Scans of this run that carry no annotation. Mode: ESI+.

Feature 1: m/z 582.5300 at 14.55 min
198.247 3
253.949 4
292.200 2
317.033 2
331.362 2
353.166 10
368.170 2
373.364 4
387.001 6
410.249 4
425.135 3
439.679 5
442.144 8
444.346 3
450.109 3
466.219 3
473.785 4
476.433 4
487.366 8
492.094 2
508.243 7
508.864 5
517.331 100
518.235 12
522.064 5
523.704 3
535.314 2
546.616 3
547.499 11
549.091 8
549.979 3
550.925 3
555.622 4
565.202 5
565.861 8
572.679 14

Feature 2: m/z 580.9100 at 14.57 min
277.162 5
313.391 5
434.421 3
441.201 4
442.530 4
467.430 3
493.285 4
502.246 3
507.312 13
516.097 100
516.999 4
549.976 4
558.591 2
562.649 15
571.402 6
572.277 2

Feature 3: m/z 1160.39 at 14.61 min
799.423 2
813.283 4
834.459 3
835.411 3
852.354 10
853.385 10
866.247 11
870.447 8
884.428 8
1013.362 15
1014.398 15
1031.336 100
1142.456 7
1143.470 2

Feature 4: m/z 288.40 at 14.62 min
87.988 9
115.061 3
116.922 100
130.953 61
173.077 75
175.144 3
184.185 5
218.229 2

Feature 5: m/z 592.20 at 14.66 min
246.200 15
338.384 2
396.266 2
413.231 5
441.274 9
445.028 3
446.834 2
513.610 8
518.499 6
519.508 3
526.795 3
527.494 100
555.409 4
560.037 2
569.926 3
583.174 14
583.904 6

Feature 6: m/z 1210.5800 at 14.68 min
497.279 3
541.287 7
565.357 8
638.822 4
656.515 3
692.374 22
693.441 5
753.461 3
807.395 2
835.363 3
892.420 9
893.466 14
894.565 4
965.473 6
966.465 3
981.458 7
1039.532 5
1040.600 3
1051.525 6
1052.474 3
1065.668 3
1066.599 3
1067.529 3
1081.716 2
1083.524 100
1084.556 40
1166.481 40
1167.596 18
1192.030 5
1192.652 16
1193.604 12

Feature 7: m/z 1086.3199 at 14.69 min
483.309 12
489.375 4
541.298 2
604.276 3
614.386 2
631.247 2
640.363 2
666.023 2
721.400 2
735.267 8
739.179 7
746.172 3
753.287 7
792.527 3
810.322 15
895.588 3
934.839 3
953.353 15
954.306 7
957.335 33
971.375 100
1041.585 6
1042.616 6
1067.571 5
1068.347 3

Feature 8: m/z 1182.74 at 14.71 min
513.606 5
527.390 5
565.243 6
610.328 5
628.337 7
642.423 14
678.329 20
679.268 6
692.399 28
693.426 10
742.503 5
864.463 10
865.390 13
866.080 4
866.691 5
878.610 6
879.351 7
937.584 7
953.623 4
1011.515 7
1023.628 5
1024.592 5
1025.508 9
1026.551 5
1037.476 5
1052.820 5
1053.819 6
1054.936 34
1055.600 100
1056.465 57
1069.508 6
1070.553 7
1138.456 58
1139.585 33
1164.422 38
1165.655 26

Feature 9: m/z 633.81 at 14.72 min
266.207 13
275.340 12
327.355 6
352.022 7
376.385 11
381.928 32
386.168 16
429.976 6
443.198 9
446.530 13
451.973 9
461.916 5
463.308 18
487.893 34
501.408 14
507.404 7
530.288 10
543.576 15
559.009 64
559.915 8
568.019 100
568.955 81
576.329 53
587.457 11
597.531 14
601.261 38
603.052 58
605.068 4
610.955 21
611.769 42
614.758 18
615.686 18
616.487 14
617.536 9
624.185 39

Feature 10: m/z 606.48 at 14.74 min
461.000 10
527.546 3
541.244 100
541.870 62
543.090 4

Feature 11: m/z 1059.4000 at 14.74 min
505.261 3
555.334 19
566.191 3
572.288 3
573.579 2
602.391 10
619.216 9
670.296 5
751.389 5
777.414 16
778.442 3
794.562 2
795.308 25
796.525 4
797.455 8
813.192 4
834.222 5
852.510 4
862.268 16
863.265 6
880.251 30
898.431 4
914.721 3
998.439 4
1014.693 2
1015.614 9
1022.689 4
1023.429 3
1024.302 7
1031.242 3
1041.323 57
1042.445 100

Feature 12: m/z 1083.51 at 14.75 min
398.306 4
479.235 3
497.368 9
499.433 3
523.351 5
541.307 29
542.495 2
565.300 32
566.369 3
594.450 2
612.341 2
636.472 4
637.734 2
638.394 12
656.451 13
664.345 7
680.371 4
708.385 3
753.546 8
765.438 20
766.408 3
770.522 3
793.261 5
849.533 2
893.459 33
894.481 4
937.513 3
965.472 10
983.564 5
1021.651 3
1039.497 100
1040.603 20
1065.585 55
1066.703 16

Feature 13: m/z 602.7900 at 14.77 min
277.000 5
309.064 18
321.367 9
332.238 62
391.452 35
407.024 30
423.035 36
441.244 18
447.467 93
456.199 5
471.439 9
482.223 14
488.108 17
493.928 20
494.894 14
499.401 76
500.048 10
502.563 14
516.225 26
522.100 40
526.642 38
528.411 15
530.045 32
537.246 35
545.128 10
566.001 23
571.391 13
574.214 29
584.128 55
584.956 100
593.474 41

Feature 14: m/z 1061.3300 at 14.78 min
506.436 3
555.294 5
556.353 5
602.419 2
603.406 3
619.585 3
620.299 4
777.523 5
778.358 8
779.453 4
795.482 10
796.391 20
797.323 8
798.266 4
835.388 3
846.445 2
853.398 2
862.377 3
863.405 17
864.428 6
880.349 11
881.334 26
882.322 10
899.438 4
957.349 2
999.531 2
1016.352 12
1017.442 4
1024.437 3
1025.387 7
1026.410 3
1032.423 2
1042.344 48
1043.368 100
1044.510 26

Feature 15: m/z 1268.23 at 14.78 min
743.304 21
886.464 11
958.114 36
959.647 9
967.442 8
975.739 11
976.574 17
977.263 17
980.123 12
1003.479 10
1005.564 10
1006.283 19
1022.311 19
1023.375 100
1024.367 19
1092.325 27
1103.411 9
1105.777 9
1115.740 8
1128.722 12
1137.448 99
1138.426 47
1151.888 16
1162.678 15
1169.391 13
1194.565 31
1206.572 13
1207.685 10
1208.391 15
1209.761 11
1210.678 56
1222.438 32
1223.770 34
1224.624 24
1248.360 40
1249.258 53

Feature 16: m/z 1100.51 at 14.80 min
355.258 3
489.191 3
497.344 12
604.380 4
613.297 2
631.180 3
746.261 4
749.190 6
767.354 9
824.427 11
985.448 100
1001.024 2
1082.723 2

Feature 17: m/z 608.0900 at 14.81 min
461.431 4
462.301 3
542.143 20
542.776 100
543.493 26
544.495 4
545.515 2
577.077 2
585.405 2
598.337 2

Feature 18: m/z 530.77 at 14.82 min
180.131 10
265.070 7
389.438 7
398.187 17
398.796 4
407.409 3
431.925 12
440.804 100
478.905 3
507.747 9
508.549 13
516.245 6
516.942 4
521.398 80

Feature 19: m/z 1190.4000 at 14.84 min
796.361 3
814.494 4
880.368 18
881.327 34
898.354 14
899.354 25
1042.486 4
1043.549 3
1059.610 32
1060.401 100
1171.485 4

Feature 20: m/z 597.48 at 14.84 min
169.011 8
244.232 14
272.201 17
329.292 18
340.291 15
342.165 26
365.166 3
383.116 5
407.341 31
423.422 15
454.122 12
462.127 15
469.566 7
485.473 6
510.980 20
524.242 12
527.440 19
530.061 14
530.680 13
533.133 100
535.477 24
537.000 63
541.453 9
553.101 20
553.951 13
559.467 62
568.402 12
579.503 39
580.717 20
588.022 30
588.796 10

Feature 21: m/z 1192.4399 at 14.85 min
797.487 3
814.260 2
815.395 3
880.580 5
881.545 19
882.415 29
883.364 29
899.497 12
900.412 18
901.421 19
1043.551 4
1044.525 6
1045.468 4
1059.708 3
1060.583 17
1061.612 68
1062.556 100
1172.381 3
1173.404 8
1174.408 4

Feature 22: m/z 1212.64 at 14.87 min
541.354 3
542.358 2
565.326 4
566.403 4
639.382 2
656.468 2
657.530 2
692.370 10
693.453 10
706.370 5
707.436 6
880.441 3
892.534 3
893.468 11
894.526 9
895.580 2
921.412 2
965.849 2
966.603 5
982.487 4
1038.477 2
1040.533 4
1052.572 4
1066.390 2
1068.612 4
1083.398 15
1084.531 100
1085.592 35
1086.654 5
1167.013 8
1167.691 40
1168.589 17
1169.566 3
1193.551 27
1194.553 12
1195.584 2

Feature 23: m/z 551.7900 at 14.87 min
325.224 2
329.046 16
337.840 2
354.227 6
365.964 9
369.303 5
374.048 3
392.339 12
411.728 7
426.503 4
456.118 9
459.296 36
469.355 8
479.331 17
480.717 9
481.418 11
493.137 100
493.902 49
495.107 4
496.588 7
499.151 12
502.270 5
508.261 6
515.425 5
519.092 13
520.501 10
529.163 15
530.014 14
533.299 51
542.180 61

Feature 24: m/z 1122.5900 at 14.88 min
590.358 2
608.530 2
634.312 6
636.408 2
761.404 3
846.601 3
864.436 11
880.436 7
949.427 3
963.525 5
977.709 2
989.402 2
995.505 49
996.601 3
1007.476 100
1008.590 3
1025.540 23
1078.616 3
1104.541 14
1105.731 2

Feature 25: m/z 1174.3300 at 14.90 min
777.378 2
799.073 4
812.928 3
838.535 2
848.632 6
849.508 9
865.296 3
866.302 19
867.347 21
883.561 2
884.361 25
1001.601 3
1026.195 3
1027.480 25
1028.507 35
1043.275 11
1044.188 22
1045.390 100
1129.582 6
1130.455 3
1155.660 5
1156.512 8
1157.497 3

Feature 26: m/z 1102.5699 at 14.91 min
497.177 10
498.294 7
604.272 4
605.316 4
749.359 3
750.320 5
767.284 4
768.335 10
824.268 4
825.387 13
972.362 3
985.620 21
986.410 100
987.396 15

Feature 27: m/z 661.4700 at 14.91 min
315.204 3
333.223 17
335.255 3
349.305 7
351.237 25
431.242 3
527.440 3
545.439 24
563.437 11
591.377 11
625.451 7
643.384 100

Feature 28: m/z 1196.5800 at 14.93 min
483.380 5
527.362 11
565.354 4
579.482 5
624.363 6
642.357 9
678.417 13
679.381 4
692.382 55
693.446 11
706.422 6
739.350 7
791.501 4
807.500 4
835.330 6
862.629 3
878.520 25
879.497 25
880.640 6
893.421 9
906.318 5
951.454 8
965.488 4
967.600 5
1037.461 6
1051.502 6
1053.594 4
1068.932 7
1069.552 80
1070.540 23
1083.526 26
1084.676 7
1152.489 100
1153.601 41
1178.546 53
1179.602 27

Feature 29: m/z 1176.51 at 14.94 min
796.365 2
814.252 3
849.411 3
850.409 3
866.310 9
867.317 22
868.439 12
884.315 6
885.310 14
1027.385 3
1028.447 23
1029.426 15
1045.471 22
1046.396 100
1157.410 6
1158.372 4

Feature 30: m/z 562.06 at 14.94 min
327.260 3
355.184 8
423.909 7
483.300 5
484.040 2
490.531 11
497.503 40
504.447 100
505.480 4
506.309 3
552.958 2

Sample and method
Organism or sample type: Okeania lorea
Acquired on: LTQ Advantage Max spectrometer
Study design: Cyanobacterial samples identified as Okeania lorea were analysed by LC-MS/MS for GNPS molecular networking.
Method: LTQ Advantage Max
Dataset: Cyanobacteria, Okeania lorea
Repository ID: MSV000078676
